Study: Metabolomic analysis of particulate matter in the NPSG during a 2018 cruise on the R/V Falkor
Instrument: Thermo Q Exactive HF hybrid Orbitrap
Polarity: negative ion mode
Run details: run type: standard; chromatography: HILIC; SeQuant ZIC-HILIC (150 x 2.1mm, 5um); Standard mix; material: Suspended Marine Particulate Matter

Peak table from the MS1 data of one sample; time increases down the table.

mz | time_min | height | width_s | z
254.924 | 15.30 | 1.1e5 | 14 | -
203.093 | 15.30 | 8.5e4 | 7 | -
60.974 | 15.32 | 2.1e5 | 26 | -
227.276 | 15.33 | 1.9e5 | 15 | -
61.004 | 15.33 | 1.7e5 | 14 | -
129.091 | 15.33 | 1.6e5 | 198 | -
220.945 | 15.35 | 8.6e4 | 5 | -
139.937 | 15.38 | 8.8e4 | 10 | -
96.008 | 15.39 | 1.8e5 | 5 | -
85.028 | 15.39 | 1.4e5 | 18 | -
61.009 | 15.41 | 1.6e5 | 20 | -
149.962 | 15.42 | 1.0e5 | 12 | -
135.055 | 15.44 | 1.3e5 | 17 | -
174.067 | 15.44 | 1.3e5 | 6 | -
312.897 | 15.44 | 1.1e5 | 7 | -
243.100 | 15.44 | 9.5e4 | 6 | -
60.975 | 15.45 | 1.3e5 | 4 | -
166.054 | 15.47 | 1.2e5 | 23 | -
137.940 | 15.48 | 5.8e5 | 153 | -
61.027 | 15.48 | 2.8e5 | 15 | -
103.039 | 15.48 | 1.3e5 | 20 | -
105.959 | 15.48 | 1.2e5 | 19 | -
100.039 | 15.48 | 1.1e5 | 5 | -
66.009 | 15.50 | 3.0e5 | 11 | -
312.397 | 15.50 | 9.5e4 | 12 | -
255.923 | 15.51 | 9.7e4 | 5 | -
60.957 | 15.53 | 2.3e5 | 10 | -
259.119 | 15.53 | 1.2e5 | 7 | -
193.973 | 15.53 | 8.4e4 | 7 | -
105.045 | 15.55 | 7.6e5 | 16 | -
150.066 | 15.55 | 5.1e5 | 27 | -
159.067 | 15.55 | 4.7e5 | 20 | -
107.043 | 15.55 | 4.5e5 | 30 | -
109.941 | 15.55 | 2.5e5 | 30 | -
190.073 | 15.55 | 2.3e5 | 18 | -
201.078 | 15.55 | 1.9e5 | 22 | -
114.019 | 15.55 | 1.6e5 | 24 | -
164.046 | 15.55 | 1.5e5 | 23 | -
108.056 | 15.55 | 1.4e5 | 17 | -
96.056 | 15.55 | 1.3e5 | 19 | -
